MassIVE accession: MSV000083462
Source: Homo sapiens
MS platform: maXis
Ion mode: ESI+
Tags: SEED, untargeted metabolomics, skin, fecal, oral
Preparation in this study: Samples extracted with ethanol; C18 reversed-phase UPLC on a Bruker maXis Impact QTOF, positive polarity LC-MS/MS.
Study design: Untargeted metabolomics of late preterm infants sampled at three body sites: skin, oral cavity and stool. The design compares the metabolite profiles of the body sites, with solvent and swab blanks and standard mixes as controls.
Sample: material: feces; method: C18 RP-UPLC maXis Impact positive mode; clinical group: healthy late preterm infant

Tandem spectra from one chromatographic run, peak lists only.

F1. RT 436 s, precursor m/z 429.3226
msms <- data.frame(masses = c(105.034, 133.086, 149.059, 215.024, 285.068, 303.184, 309.281, 335.191, 407.062, 427.309, 429.323),
  heights = c(5, 3, 3, 5, 3, 3, 4, 4, 6, 3, 100))

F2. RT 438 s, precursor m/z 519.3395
msms <- data.frame(masses = c(133.089, 177.116, 378.228, 516.328, 516.832, 517.376, 519.338),
  heights = c(3, 3, 3, 8, 10, 22, 100))

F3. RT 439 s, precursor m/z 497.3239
msms <- data.frame(masses = c(71.088, 89.061, 105.036, 133.086, 167.027, 177.118, 197.010, 215.024, 333.191, 494.315, 494.574, 494.817, 495.316, 495.815, 497.326),
  heights = c(3, 7, 3, 5, 3, 3, 3, 8, 3, 16, 8, 14, 7, 4, 100))

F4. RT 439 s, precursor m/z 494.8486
msms <- data.frame(masses = c(89.061, 133.087, 149.060, 177.113, 337.109, 376.176, 377.214, 492.322),
  heights = c(76, 100, 43, 51, 29, 31, 28, 35))

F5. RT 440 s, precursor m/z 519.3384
msms <- data.frame(masses = c(89.060, 105.035, 133.085, 144.076, 149.063, 177.111, 335.194, 516.324, 516.829, 517.376, 519.337),
  heights = c(9, 4, 6, 4, 5, 4, 4, 18, 10, 67, 100))

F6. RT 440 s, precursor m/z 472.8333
msms <- data.frame(masses = c(89.063, 133.089, 149.064, 261.119, 337.108, 434.079, 471.329),
  heights = c(73, 100, 39, 58, 74, 33, 46))

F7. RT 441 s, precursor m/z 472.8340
msms <- data.frame(masses = c(133.085, 177.112, 215.026, 221.139, 251.084),
  heights = c(92, 95, 100, 73, 81))

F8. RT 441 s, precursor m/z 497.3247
msms <- data.frame(masses = c(89.061, 133.086, 144.079, 149.058, 177.118, 494.317, 494.574, 494.816, 495.571, 497.325),
  heights = c(14, 9, 6, 9, 7, 20, 13, 10, 6, 100))

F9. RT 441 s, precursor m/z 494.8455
msms <- data.frame(masses = c(85.101, 89.059, 133.087, 149.012, 177.112, 197.013, 493.324),
  heights = c(39, 73, 100, 43, 66, 50, 37))

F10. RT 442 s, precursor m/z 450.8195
msms <- data.frame(masses = c(89.061, 149.061, 177.114, 215.025, 285.074, 375.328, 385.314, 407.064, 409.051, 428.272),
  heights = c(58, 56, 65, 100, 42, 52, 75, 58, 42, 59))

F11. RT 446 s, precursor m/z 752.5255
msms <- data.frame(masses = c(184.075, 752.529),
  heights = c(3, 100))

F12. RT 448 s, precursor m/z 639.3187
msms <- data.frame(masses = c(89.060, 117.089, 133.089, 177.113, 325.202, 326.204, 327.203, 337.108, 338.113, 339.115, 373.236, 636.416, 637.424),
  heights = c(4, 2, 8, 2, 100, 14, 2, 68, 14, 2, 2, 8, 3))

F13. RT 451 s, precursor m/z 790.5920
msms <- data.frame(masses = c(89.061, 133.086, 177.113, 184.076, 185.078, 221.143, 337.105, 365.141, 389.176, 407.058, 445.171, 445.238, 446.238, 773.568, 790.585),
  heights = c(16, 24, 18, 64, 7, 6, 8, 6, 6, 14, 5, 100, 25, 8, 11))

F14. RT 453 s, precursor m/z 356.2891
msms <- data.frame(masses = c(95.086, 105.032, 109.102, 163.076, 179.002, 215.027, 285.065, 337.209, 356.285),
  heights = c(23, 48, 16, 45, 26, 20, 19, 26, 100))

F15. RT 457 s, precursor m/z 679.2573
msms <- data.frame(masses = c(337.107, 338.112, 339.116, 365.139, 366.143, 367.146, 677.487),
  heights = c(52, 11, 1, 100, 23, 3, 5))

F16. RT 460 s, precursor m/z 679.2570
msms <- data.frame(masses = c(337.108, 338.111, 339.114, 365.140, 366.144, 367.145, 677.486),
  heights = c(48, 10, 2, 100, 22, 3, 5))

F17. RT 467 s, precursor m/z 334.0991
msms <- data.frame(masses = c(105.033, 106.038, 149.029, 149.061, 150.065, 151.073, 179.003, 197.013, 215.026, 285.061),
  heights = c(37, 3, 3, 100, 19, 3, 4, 5, 10, 3))

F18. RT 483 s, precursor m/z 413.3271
msms <- data.frame(masses = c(105.035, 319.201, 337.206, 338.216, 413.327),
  heights = c(4, 3, 19, 3, 100))

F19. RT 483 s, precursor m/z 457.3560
msms <- data.frame(masses = c(140.070, 149.061, 337.211, 338.221, 421.343, 455.348, 457.353),
  heights = c(4, 6, 5, 3, 4, 21, 100))

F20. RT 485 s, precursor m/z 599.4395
msms <- data.frame(masses = c(319.197, 320.204, 337.111, 337.208, 338.212, 339.214, 355.221, 356.222, 360.223, 365.134),
  heights = c(13, 3, 2, 100, 23, 4, 14, 4, 2, 2))

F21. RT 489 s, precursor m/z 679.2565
msms <- data.frame(masses = c(337.108, 338.111, 365.139, 366.142, 367.145),
  heights = c(49, 11, 100, 23, 3))

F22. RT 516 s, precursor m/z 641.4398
msms <- data.frame(masses = c(283.263, 337.105, 338.111, 641.442),
  heights = c(5, 14, 4, 100))

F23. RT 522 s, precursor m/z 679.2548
msms <- data.frame(masses = c(337.107, 338.111, 365.139, 366.142, 367.145),
  heights = c(44, 9, 100, 19, 2))

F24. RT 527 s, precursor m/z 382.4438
msms <- data.frame(masses = c(381.137, 382.338, 382.442),
  heights = c(11, 6, 100))

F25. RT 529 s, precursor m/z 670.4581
msms <- data.frame(masses = c(175.134, 280.266, 337.105, 365.136, 670.462),
  heights = c(3, 4, 8, 4, 100))

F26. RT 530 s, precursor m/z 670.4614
msms <- data.frame(masses = c(117.093, 280.262, 309.278, 337.107, 365.133, 389.254, 632.601, 650.613, 670.462),
  heights = c(4, 5, 4, 9, 4, 5, 4, 4, 100))

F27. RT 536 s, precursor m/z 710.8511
msms <- data.frame(masses = c(87.045, 108.086, 115.078, 117.091, 137.107, 157.123, 175.135, 186.126, 224.170, 233.176, 262.256, 337.106, 365.138, 366.141, 367.145, 429.289, 505.341, 563.376, 679.455),
  heights = c(5, 9, 6, 22, 18, 10, 12, 4, 5, 9, 4, 22, 100, 29, 6, 4, 4, 7, 4))

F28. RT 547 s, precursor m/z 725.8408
msms <- data.frame(masses = c(81.033, 87.046, 99.081, 108.085, 117.093, 125.000, 174.073, 175.130, 184.075, 233.174, 313.206, 331.209, 337.107, 351.227, 389.251, 409.265, 409.769, 438.292, 445.279, 447.295, 466.299, 467.311, 467.817, 496.325, 496.832, 505.333, 525.341, 526.356, 542.490, 583.901, 621.428, 679.466, 725.837),
  heights = c(3, 3, 4, 3, 6, 3, 4, 4, 100, 3, 4, 3, 8, 3, 4, 8, 5, 7, 3, 7, 3, 9, 4, 7, 4, 5, 3, 3, 3, 3, 5, 7, 88))

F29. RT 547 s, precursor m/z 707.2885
msms <- data.frame(masses = c(87.045, 99.080, 108.085, 115.073, 117.093, 137.107, 157.127, 166.126, 175.135, 184.074, 185.079, 195.151, 215.146, 233.176, 337.104, 365.084, 365.139, 366.141, 447.297, 563.503),
  heights = c(6, 5, 9, 5, 14, 3, 2, 2, 13, 49, 3, 2, 3, 5, 8, 5, 100, 20, 2, 3))

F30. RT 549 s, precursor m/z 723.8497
msms <- data.frame(masses = c(81.031, 115.073, 117.091, 157.105, 157.122, 175.133, 184.074, 186.125, 215.144, 233.177, 313.197, 337.107, 371.241, 380.249, 389.252, 409.266, 438.293, 438.791, 447.295, 467.312, 496.330, 505.340, 506.344, 525.353, 525.852, 554.378, 554.877, 563.378, 583.394, 603.439, 621.328, 621.419, 679.464),
  heights = c(34, 44, 67, 43, 41, 72, 91, 42, 54, 99, 32, 53, 39, 93, 60, 91, 79, 74, 100, 92, 82, 83, 35, 66, 49, 44, 74, 90, 63, 32, 36, 73, 70))

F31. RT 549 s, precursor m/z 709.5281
msms <- data.frame(masses = c(87.043, 99.080, 108.086, 115.076, 116.080, 117.091, 137.109, 157.123, 166.127, 175.134, 184.073, 186.124, 195.151, 233.176, 291.221, 313.195, 337.106, 365.138, 366.142, 367.144, 447.305, 563.382, 621.421, 679.449),
  heights = c(4, 4, 9, 3, 2, 15, 7, 6, 4, 11, 7, 2, 4, 9, 2, 3, 10, 100, 24, 3, 4, 5, 3, 3))

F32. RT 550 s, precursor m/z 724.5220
msms <- data.frame(masses = c(99.081, 117.090, 157.103, 175.135, 184.074, 186.123, 215.148, 233.177, 331.209, 337.112, 342.199, 371.246, 380.251, 389.251, 409.272, 429.283, 438.292, 438.791, 447.293, 448.299, 467.309, 467.814, 468.315, 496.331, 496.836, 505.335, 525.360, 525.855, 545.367, 554.370, 563.379, 621.417, 641.444, 679.463),
  heights = c(44, 51, 27, 44, 29, 35, 21, 28, 27, 25, 19, 35, 24, 100, 39, 28, 39, 38, 78, 30, 59, 35, 21, 39, 41, 53, 46, 19, 19, 37, 48, 45, 22, 39))

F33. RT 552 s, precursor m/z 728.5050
msms <- data.frame(masses = c(86.096, 117.091, 125.001, 184.075, 185.078, 337.106, 725.503, 725.836, 726.172, 726.505, 726.835, 728.503),
  heights = c(1, 2, 1, 100, 4, 1, 17, 18, 17, 8, 3, 17))

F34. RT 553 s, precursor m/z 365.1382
msms <- data.frame(masses = c(125.006, 184.074, 185.074, 243.102, 264.269, 265.276, 365.138),
  heights = c(6, 20, 3, 9, 9, 5, 100))

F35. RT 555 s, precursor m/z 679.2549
msms <- data.frame(masses = c(243.098, 282.280, 337.107, 338.110, 365.138, 366.141, 367.143),
  heights = c(2, 1, 46, 12, 100, 21, 2))

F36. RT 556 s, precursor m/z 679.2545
msms <- data.frame(masses = c(337.107, 338.110, 365.138, 366.141, 367.145),
  heights = c(51, 9, 100, 23, 3))

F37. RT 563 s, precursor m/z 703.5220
msms <- data.frame(masses = c(79.065, 99.080, 115.076, 117.092, 157.123, 166.131, 175.135, 184.074, 185.076, 291.218, 337.103, 365.138, 366.150, 563.511, 564.521),
  heights = c(5, 7, 7, 33, 7, 5, 18, 100, 6, 4, 9, 90, 10, 7, 4))

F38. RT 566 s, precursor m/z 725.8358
msms <- data.frame(masses = c(99.079, 115.075, 117.091, 157.104, 175.135, 184.075, 313.202, 331.214, 337.108, 342.727, 351.230, 380.257, 380.747, 389.254, 409.269, 409.765, 438.290, 438.788, 447.295, 448.296, 467.311, 467.814, 487.332, 496.335, 496.842, 505.338, 525.353, 554.372, 563.377, 583.396, 583.900, 621.420, 622.422, 679.463, 680.480, 725.837),
  heights = c(2, 3, 5, 2, 5, 31, 3, 4, 3, 2, 3, 3, 3, 5, 7, 2, 6, 4, 8, 2, 5, 4, 2, 7, 2, 7, 5, 4, 5, 2, 3, 3, 2, 4, 2, 100))

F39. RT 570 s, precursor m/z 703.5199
msms <- data.frame(masses = c(59.051, 79.066, 87.043, 99.082, 108.087, 115.074, 117.092, 125.001, 157.123, 175.134, 184.075, 185.076, 233.177, 337.105, 365.138, 366.142),
  heights = c(4, 7, 9, 10, 5, 14, 36, 4, 8, 18, 100, 5, 7, 8, 98, 15))

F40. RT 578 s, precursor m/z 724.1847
msms <- data.frame(masses = c(115.077, 117.089, 157.124, 174.071, 175.135, 186.124, 228.821, 233.174, 313.198, 331.212, 342.215, 351.232, 351.730, 380.250, 389.253, 409.269, 438.295, 438.798, 447.300, 458.316, 467.312, 467.811, 496.333, 496.842, 503.320, 505.338, 525.354, 526.369, 554.367, 563.381, 564.370, 621.421, 622.420, 679.471, 680.472, 681.480),
  heights = c(51, 76, 27, 38, 68, 28, 27, 59, 41, 32, 26, 30, 30, 73, 89, 61, 71, 58, 85, 35, 91, 26, 83, 40, 25, 54, 75, 27, 43, 68, 36, 100, 26, 32, 38, 26))
